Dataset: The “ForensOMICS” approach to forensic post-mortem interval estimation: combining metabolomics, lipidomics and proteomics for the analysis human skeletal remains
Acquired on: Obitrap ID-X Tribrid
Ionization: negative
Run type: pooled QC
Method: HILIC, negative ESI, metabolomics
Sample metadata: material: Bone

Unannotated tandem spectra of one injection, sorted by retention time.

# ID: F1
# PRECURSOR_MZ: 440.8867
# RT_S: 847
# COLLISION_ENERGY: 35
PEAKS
174.9551: 1000
304.9124: 602
146.9603: 313
434.2089: 120
75.0052: 118
233.9186: 108
340.6873: 106
303.9768: 106
327.9369: 103

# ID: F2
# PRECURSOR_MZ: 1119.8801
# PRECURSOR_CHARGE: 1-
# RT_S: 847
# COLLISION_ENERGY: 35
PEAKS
941.7813: 1000
1055.8687: 81
983.8286: 43

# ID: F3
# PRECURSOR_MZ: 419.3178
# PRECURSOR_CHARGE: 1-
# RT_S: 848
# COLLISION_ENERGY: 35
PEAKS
357.2821: 1000
148.9491: 419
89.0240: 365
196.9370: 321
375.2764: 311
294.8904: 306
363.9915: 297

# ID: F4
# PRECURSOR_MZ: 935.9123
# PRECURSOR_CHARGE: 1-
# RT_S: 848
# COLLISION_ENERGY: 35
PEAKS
173.4069: 1000
935.9107: 954
283.2624: 511
152.5283: 114
358.1882: 112
133.7445: 107
193.6716: 107
160.7803: 98
112.5717: 93
127.4652: 86
110.3542: 78
104.2797: 74
109.6759: 74

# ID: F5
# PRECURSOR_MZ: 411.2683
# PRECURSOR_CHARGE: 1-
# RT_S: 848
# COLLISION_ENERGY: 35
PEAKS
78.9184: 1000
121.9548: 686
146.1113: 612
163.9202: 579

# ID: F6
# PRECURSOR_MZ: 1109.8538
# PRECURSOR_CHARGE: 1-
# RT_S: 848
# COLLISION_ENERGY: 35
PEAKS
941.7803: 1000
372.4174: 96
355.1000: 90
428.8139: 86
208.8724: 83
121.9739: 65
121.9802: 54

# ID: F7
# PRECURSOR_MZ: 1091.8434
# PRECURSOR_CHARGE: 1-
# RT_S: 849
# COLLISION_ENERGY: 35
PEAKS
584.8895: 1000
653.2607: 925
346.0824: 915
903.5271: 907
773.3796: 847
292.7148: 846
262.2850: 841
178.9184: 761
415.0650: 731
202.1850: 681
116.9586: 602
122.0109: 494

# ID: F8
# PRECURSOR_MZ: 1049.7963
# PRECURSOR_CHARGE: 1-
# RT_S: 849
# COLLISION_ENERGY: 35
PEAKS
862.3848: 1000
725.4309: 936
688.4068: 916
510.1669: 795
194.8224: 734
210.9631: 725
185.1683: 669
228.2331: 634
152.8301: 604
140.9433: 597
121.1403: 542

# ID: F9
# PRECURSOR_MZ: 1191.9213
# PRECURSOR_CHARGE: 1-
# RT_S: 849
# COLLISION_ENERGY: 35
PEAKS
1056.8674: 1000
1014.8214: 910
998.7874: 247
1013.8174: 138
1055.8722: 116
661.9784: 103
320.2817: 102
383.0145: 102
587.3251: 102
439.8432: 97
577.2568: 91
237.0989: 89
207.1606: 80
230.1933: 78
151.9316: 77
139.9292: 66
162.0784: 65

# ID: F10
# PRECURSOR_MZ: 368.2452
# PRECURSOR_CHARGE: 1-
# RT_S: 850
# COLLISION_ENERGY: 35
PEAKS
224.0757: 1000
324.0912: 780
199.0441: 370
66.0220: 280
217.0349: 274
135.1260: 266
303.7931: 266

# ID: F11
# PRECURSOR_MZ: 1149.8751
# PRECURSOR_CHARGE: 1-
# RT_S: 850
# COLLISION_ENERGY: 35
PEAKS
1013.8189: 1000
997.7875: 191
1138.8125: 106
1005.0357: 98
748.1238: 90
204.8603: 87
255.7384: 83
221.9260: 75
184.0018: 74
108.0322: 57
120.9186: 51

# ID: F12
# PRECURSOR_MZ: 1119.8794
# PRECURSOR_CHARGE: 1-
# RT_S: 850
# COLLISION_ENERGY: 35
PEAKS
941.7805: 1000
1055.8676: 78

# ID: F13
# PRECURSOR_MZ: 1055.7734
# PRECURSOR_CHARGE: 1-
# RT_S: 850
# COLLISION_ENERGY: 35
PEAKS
743.2370: 1000
776.8743: 923
324.1744: 841
629.5790: 803
130.9303: 627
121.8694: 600
109.9370: 535

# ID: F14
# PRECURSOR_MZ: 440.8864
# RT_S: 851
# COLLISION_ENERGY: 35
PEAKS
304.9124: 1000
174.9551: 974
146.9603: 324
220.1455: 124
290.1783: 118
82.9450: 114
426.7002: 112
323.3589: 106

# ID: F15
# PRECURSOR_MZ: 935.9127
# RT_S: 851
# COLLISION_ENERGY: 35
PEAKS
935.9103: 1000
283.2622: 537
894.7120: 200
649.5312: 200
641.7278: 193
201.1046: 179
347.1560: 167
228.8018: 159
210.1461: 156
210.8590: 155
130.0142: 153
174.0697: 142

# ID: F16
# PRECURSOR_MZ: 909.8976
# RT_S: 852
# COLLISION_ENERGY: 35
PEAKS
909.8974: 1000
283.2627: 559
545.5894: 154
751.7729: 148
854.8179: 139
801.7600: 135
766.6114: 130
415.4645: 128
180.0434: 124
258.2225: 114
179.1535: 114
249.9706: 112
130.8266: 99
121.0862: 91
140.9332: 90
125.9624: 84
106.9657: 82
111.0287: 80

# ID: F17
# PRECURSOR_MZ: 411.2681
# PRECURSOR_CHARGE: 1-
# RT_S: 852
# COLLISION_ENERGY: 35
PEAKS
78.9185: 1000
139.0063: 743
403.9222: 659
120.1556: 612
186.0661: 605

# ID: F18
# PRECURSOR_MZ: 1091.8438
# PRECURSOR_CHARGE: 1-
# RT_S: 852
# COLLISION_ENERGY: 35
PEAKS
913.7551: 1000
274.0977: 914
551.5445: 855
443.2526: 796
205.8855: 793
107.1016: 741
202.0586: 733
135.9647: 653
135.1418: 551
119.0171: 540
113.0428: 469

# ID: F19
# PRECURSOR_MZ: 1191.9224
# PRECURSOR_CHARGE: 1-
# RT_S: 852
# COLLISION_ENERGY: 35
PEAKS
1013.8184: 1000
1055.8651: 887
997.7837: 143
1094.3501: 93
609.1851: 76
271.2805: 69
419.1858: 68
694.9810: 68
280.8442: 62
276.1757: 60
163.1897: 55
213.9169: 54
135.0262: 54
109.1282: 40

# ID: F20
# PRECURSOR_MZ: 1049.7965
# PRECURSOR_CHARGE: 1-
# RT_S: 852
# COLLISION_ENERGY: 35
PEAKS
179.0715: 1000
856.6411: 994
763.3831: 966
440.4979: 941
309.6784: 939
620.2553: 917
276.3061: 811
269.1580: 795
211.1703: 785
209.8863: 750
123.1017: 662

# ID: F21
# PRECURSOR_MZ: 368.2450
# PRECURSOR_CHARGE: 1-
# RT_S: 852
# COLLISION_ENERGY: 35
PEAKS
324.0911: 1000
296.0966: 804
224.0755: 517

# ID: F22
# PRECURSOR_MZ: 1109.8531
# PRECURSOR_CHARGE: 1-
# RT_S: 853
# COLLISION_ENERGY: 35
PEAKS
941.7806: 1000
861.9120: 117
502.3136: 111
363.0896: 102
548.4002: 94
236.8553: 91
147.9927: 74

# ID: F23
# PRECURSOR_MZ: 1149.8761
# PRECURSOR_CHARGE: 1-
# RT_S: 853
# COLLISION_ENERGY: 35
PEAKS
1013.8203: 1000
997.7857: 215
971.8200: 107
1124.8770: 91
1025.1437: 88
880.0173: 84
507.6634: 82
358.9723: 81
447.1724: 78
166.0622: 67
176.8646: 66
153.1454: 61
126.8404: 59
132.0101: 53
128.0040: 50
109.0679: 42

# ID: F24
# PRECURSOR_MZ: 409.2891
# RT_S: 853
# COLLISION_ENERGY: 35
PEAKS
147.3114: 1000
173.4017: 976
173.4113: 671
147.3208: 498
147.3020: 326
147.3299: 297
147.2924: 289
147.2839: 284
147.3393: 236
117.9864: 235
64.9495: 223
168.3694: 210
104.4894: 210
86.2913: 202
85.9051: 199
93.6373: 194
105.8215: 188
77.6710: 186
86.2705: 185

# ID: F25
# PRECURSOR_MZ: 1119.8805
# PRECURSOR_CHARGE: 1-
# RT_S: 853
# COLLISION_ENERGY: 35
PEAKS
941.7798: 1000
1055.8630: 81
687.4855: 40

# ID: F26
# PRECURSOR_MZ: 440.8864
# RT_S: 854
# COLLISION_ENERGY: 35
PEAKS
174.9551: 1000
304.9124: 913
146.9604: 417
115.1080: 112
195.0169: 108

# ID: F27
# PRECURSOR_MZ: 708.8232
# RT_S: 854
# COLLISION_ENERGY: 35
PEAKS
164.9270: 1000
174.9561: 699
368.8903: 663
300.9032: 646
250.2331: 506
623.8725: 470
427.8097: 468
258.8640: 458
551.3577: 442
414.1754: 438
587.4811: 434
272.3292: 431
615.5112: 425
92.0781: 422
320.9425: 396
146.8547: 389

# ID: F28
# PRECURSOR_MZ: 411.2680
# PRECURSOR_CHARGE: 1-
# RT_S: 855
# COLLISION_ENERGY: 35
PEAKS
78.9184: 1000
173.0652: 768
80.8759: 750
162.8278: 745
395.9167: 742
204.8873: 728
367.0907: 714
122.1155: 669
237.9462: 663
312.2973: 637
196.8535: 623

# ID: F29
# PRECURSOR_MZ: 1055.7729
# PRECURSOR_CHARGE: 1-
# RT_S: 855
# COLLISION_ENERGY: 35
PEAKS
112.9850: 1000
941.7795: 743
351.4168: 732
601.0327: 674
884.4937: 663
376.4138: 625
174.9274: 553
125.0509: 509

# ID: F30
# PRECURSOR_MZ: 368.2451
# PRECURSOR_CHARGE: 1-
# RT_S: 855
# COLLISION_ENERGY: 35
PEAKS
324.0916: 1000
224.0756: 849
296.0956: 459
199.0446: 432
117.9283: 343
122.1438: 335

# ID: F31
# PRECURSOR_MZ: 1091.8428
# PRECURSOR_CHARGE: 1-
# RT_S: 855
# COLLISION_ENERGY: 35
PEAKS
1001.7585: 1000
560.8422: 966
763.5642: 930
282.1611: 885
423.9456: 877
233.7671: 848
328.7030: 834
364.2290: 801
131.8867: 675
152.8310: 657
156.9698: 652
133.1203: 640
109.0343: 538

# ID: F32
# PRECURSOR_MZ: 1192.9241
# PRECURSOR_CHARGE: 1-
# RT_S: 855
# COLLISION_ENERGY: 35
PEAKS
1014.8214: 1000
1056.8685: 897
1013.8201: 163
1055.8673: 160
998.7925: 133
506.3258: 85
658.3877: 81
671.1508: 80
1006.6317: 75
363.1487: 68
137.1826: 60
126.0118: 54
122.0664: 47
122.0734: 43

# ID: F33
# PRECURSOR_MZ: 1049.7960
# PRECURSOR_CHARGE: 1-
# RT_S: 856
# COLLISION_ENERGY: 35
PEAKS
471.7097: 1000
745.0412: 985
508.5428: 873
513.6122: 825
604.0956: 789
589.0450: 781
256.3172: 756
161.0308: 649
150.1820: 640
134.8573: 604
114.9501: 594
147.8613: 591
119.9928: 588
142.8811: 558
102.9751: 517
113.9626: 496
115.8600: 489

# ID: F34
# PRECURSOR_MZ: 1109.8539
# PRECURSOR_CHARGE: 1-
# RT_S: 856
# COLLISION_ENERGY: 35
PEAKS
942.7836: 1000
344.2214: 122
275.8744: 116
706.7258: 113
419.3702: 110
826.5756: 108
569.1100: 107
128.9116: 107
397.8323: 104
822.5844: 101
312.9999: 99
186.9765: 92
187.8983: 89

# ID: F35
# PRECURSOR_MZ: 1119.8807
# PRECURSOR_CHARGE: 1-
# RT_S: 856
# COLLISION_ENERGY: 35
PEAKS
941.7792: 1000
1055.8683: 78
923.7651: 64

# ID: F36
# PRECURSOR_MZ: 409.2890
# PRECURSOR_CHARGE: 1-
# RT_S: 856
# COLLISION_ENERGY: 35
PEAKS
166.9438: 1000
306.9286: 977
90.8778: 897
308.0560: 884
115.8762: 850
329.9288: 830

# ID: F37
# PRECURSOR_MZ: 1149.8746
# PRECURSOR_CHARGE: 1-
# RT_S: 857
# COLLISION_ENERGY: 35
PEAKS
1013.8195: 1000
971.8126: 104
997.8940: 85
598.5714: 77
1015.8018: 75
531.7495: 71
235.7976: 70
321.0429: 70
1114.3501: 69
277.2994: 68
637.2419: 67
255.1248: 61
639.5072: 61
152.0954: 54
132.9613: 46
137.9466: 42
114.8371: 41

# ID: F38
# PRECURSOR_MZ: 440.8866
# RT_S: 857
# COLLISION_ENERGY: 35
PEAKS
304.9123: 1000
174.9549: 912
146.9603: 495
339.8731: 126
169.1823: 120

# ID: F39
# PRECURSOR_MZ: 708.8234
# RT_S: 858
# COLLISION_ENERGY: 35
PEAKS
174.9563: 1000
164.9275: 988
300.9034: 853
636.1351: 671
232.9154: 565

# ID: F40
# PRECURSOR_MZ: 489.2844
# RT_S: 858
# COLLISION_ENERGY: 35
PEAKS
112.9848: 1000
68.9951: 268
229.1582: 157
99.1243: 146

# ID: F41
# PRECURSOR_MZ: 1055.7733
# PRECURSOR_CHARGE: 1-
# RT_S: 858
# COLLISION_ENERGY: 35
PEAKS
303.9362: 1000
922.7573: 914
655.1064: 888
674.3702: 873
507.8854: 868
420.8172: 863
641.9294: 849
737.1425: 810
853.3951: 794
173.1876: 699
114.1551: 528
104.9473: 512

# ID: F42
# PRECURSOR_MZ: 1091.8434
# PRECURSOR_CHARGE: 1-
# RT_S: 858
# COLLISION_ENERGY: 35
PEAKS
816.0870: 1000
685.4798: 916
272.1157: 882
379.6779: 869
154.9522: 803
283.0432: 801
238.0029: 772
289.9768: 769
129.0771: 733
122.1012: 721
127.1220: 646
128.9042: 615
114.9853: 545
104.0012: 496

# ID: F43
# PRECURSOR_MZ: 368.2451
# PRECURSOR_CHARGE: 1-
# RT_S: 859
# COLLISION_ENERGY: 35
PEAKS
324.0919: 1000
296.0963: 681
224.0759: 469
199.0442: 314
199.1304: 239
97.0583: 234
226.7497: 234
310.1868: 224
337.8382: 223
77.8724: 208

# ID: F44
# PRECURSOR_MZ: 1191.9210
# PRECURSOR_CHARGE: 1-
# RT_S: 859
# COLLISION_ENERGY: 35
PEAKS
1055.8651: 1000
1013.8184: 997
997.7899: 312
1025.8224: 130
370.7008: 100
754.1576: 93
780.0978: 85
895.8758: 84
537.1979: 81
368.8554: 81
151.9142: 78
162.2006: 76
160.2091: 63
122.0153: 57

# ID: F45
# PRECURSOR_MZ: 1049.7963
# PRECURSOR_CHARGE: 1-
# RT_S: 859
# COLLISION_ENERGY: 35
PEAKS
581.7805: 1000
699.0506: 977
662.1281: 930
494.1677: 895
204.0689: 810
216.9869: 776
276.0175: 770
161.8308: 715

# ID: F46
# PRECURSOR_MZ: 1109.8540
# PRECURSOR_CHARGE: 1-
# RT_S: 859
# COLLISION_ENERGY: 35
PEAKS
941.7798: 1000
499.9416: 100
773.8847: 100
673.4901: 98
357.2946: 92
1049.1727: 88
108.1117: 66
121.0601: 64
126.9998: 62

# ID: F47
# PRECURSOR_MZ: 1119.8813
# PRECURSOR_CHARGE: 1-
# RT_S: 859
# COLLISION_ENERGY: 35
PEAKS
941.7789: 1000
1055.8615: 71
1110.1177: 41

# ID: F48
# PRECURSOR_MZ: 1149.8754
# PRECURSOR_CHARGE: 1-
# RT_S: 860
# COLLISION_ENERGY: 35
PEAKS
1013.8190: 1000
997.7918: 197
759.5223: 93
971.8191: 73
316.8182: 71
319.9692: 65
257.8964: 62
663.8005: 62
964.0941: 62
426.8798: 60
264.7214: 55
169.8770: 54
131.8424: 46

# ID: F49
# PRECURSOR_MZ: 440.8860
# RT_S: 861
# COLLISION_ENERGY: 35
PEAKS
174.9552: 1000
304.9122: 854
146.9606: 316
380.9286: 118
357.1125: 113
275.3277: 112
333.3825: 109
81.9324: 106
163.9637: 103
107.9067: 95
81.0854: 90

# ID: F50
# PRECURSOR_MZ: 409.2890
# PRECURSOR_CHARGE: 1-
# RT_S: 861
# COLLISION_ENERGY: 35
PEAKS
99.9122: 1000
381.8335: 979
71.9673: 846
136.1447: 843

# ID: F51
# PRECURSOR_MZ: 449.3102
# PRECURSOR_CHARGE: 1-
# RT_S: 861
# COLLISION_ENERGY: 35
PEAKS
317.3941: 1000
134.9679: 937
315.3339: 931
378.0489: 903
348.2522: 864
284.0764: 766

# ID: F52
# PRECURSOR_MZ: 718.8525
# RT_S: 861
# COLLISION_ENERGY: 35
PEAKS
174.9562: 1000
672.3582: 578
242.9437: 479
196.2399: 360
571.4855: 360
310.9308: 357
275.0252: 345
380.2094: 341
613.2453: 333
704.1954: 320
246.0142: 317
85.0596: 311
454.1042: 308

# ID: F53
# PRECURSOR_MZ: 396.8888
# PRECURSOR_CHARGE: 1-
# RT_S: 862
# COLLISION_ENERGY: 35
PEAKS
146.9229: 1000
298.1719: 844
192.9277: 726
230.8842: 667
107.0459: 639
135.9311: 629
92.1040: 611
365.2773: 596
184.7745: 595
97.9589: 580
75.0598: 515
89.1252: 515

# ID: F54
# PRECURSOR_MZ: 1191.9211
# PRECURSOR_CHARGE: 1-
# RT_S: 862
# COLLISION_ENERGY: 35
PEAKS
1013.8193: 1000
1055.8666: 729
997.7888: 180
759.5244: 104
956.7840: 78
1083.8638: 77
400.9001: 76
377.0952: 75
1100.1217: 72
615.9372: 70
1080.9923: 69
955.3744: 68
429.1681: 67
347.8168: 65
364.7753: 62
245.9767: 62

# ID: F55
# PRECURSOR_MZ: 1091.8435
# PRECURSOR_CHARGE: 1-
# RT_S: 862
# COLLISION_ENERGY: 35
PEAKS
827.6699: 1000
730.5816: 927
561.6176: 816
941.5168: 796
290.8717: 769
162.0405: 686
281.1273: 666
125.0781: 625
122.0106: 599

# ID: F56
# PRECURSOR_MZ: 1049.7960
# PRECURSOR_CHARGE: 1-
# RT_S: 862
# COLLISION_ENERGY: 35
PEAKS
859.5548: 1000
262.0844: 842
151.9593: 809
134.1761: 644

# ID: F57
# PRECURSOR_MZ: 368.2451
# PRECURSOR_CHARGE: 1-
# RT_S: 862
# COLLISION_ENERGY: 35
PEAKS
324.0914: 1000
224.0769: 492
296.0968: 450
346.2128: 303
122.1422: 303
131.9874: 302
122.1184: 286
282.2571: 282

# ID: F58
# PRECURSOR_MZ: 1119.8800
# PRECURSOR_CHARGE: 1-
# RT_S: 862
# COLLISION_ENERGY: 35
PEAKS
941.7791: 1000
1055.8615: 75
687.4876: 43
923.7720: 41

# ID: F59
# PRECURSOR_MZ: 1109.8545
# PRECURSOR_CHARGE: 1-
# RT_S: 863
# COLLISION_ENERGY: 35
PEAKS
941.7803: 1000
672.9670: 124
363.0771: 109
861.8513: 107
1055.8639: 105
816.6216: 105
981.5109: 102
414.9921: 101
404.7252: 99
731.5110: 99
401.1902: 96
197.0452: 81

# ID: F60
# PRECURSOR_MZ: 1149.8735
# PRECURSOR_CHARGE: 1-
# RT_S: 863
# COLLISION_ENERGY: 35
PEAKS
1013.8199: 1000
997.7885: 217
771.1044: 76
240.2236: 74
971.8194: 72
469.0288: 70
413.7392: 66
281.2103: 65
692.5911: 65
323.2751: 64
192.8539: 63
593.4380: 63
758.9294: 62
245.9622: 62
165.2067: 61
225.9049: 57
166.0592: 57
198.9987: 56
190.0824: 56
172.8784: 55
133.0304: 46
144.9314: 46

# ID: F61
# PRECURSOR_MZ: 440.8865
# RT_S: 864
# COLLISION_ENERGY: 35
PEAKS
174.9551: 1000
304.9125: 877
146.9605: 356
122.0512: 136
372.9271: 127
79.9273: 117
148.8093: 113
392.3150: 113
237.1110: 109
117.0546: 99
71.0584: 96

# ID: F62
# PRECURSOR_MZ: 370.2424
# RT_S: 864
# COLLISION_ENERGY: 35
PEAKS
112.9847: 1000
68.9952: 574
164.9263: 563
143.1007: 383

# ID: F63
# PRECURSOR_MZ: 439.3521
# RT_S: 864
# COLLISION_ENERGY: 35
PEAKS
166.9232: 1000
174.9552: 302
370.3078: 281
234.9338: 268
286.1161: 253
131.0470: 210
108.1473: 208
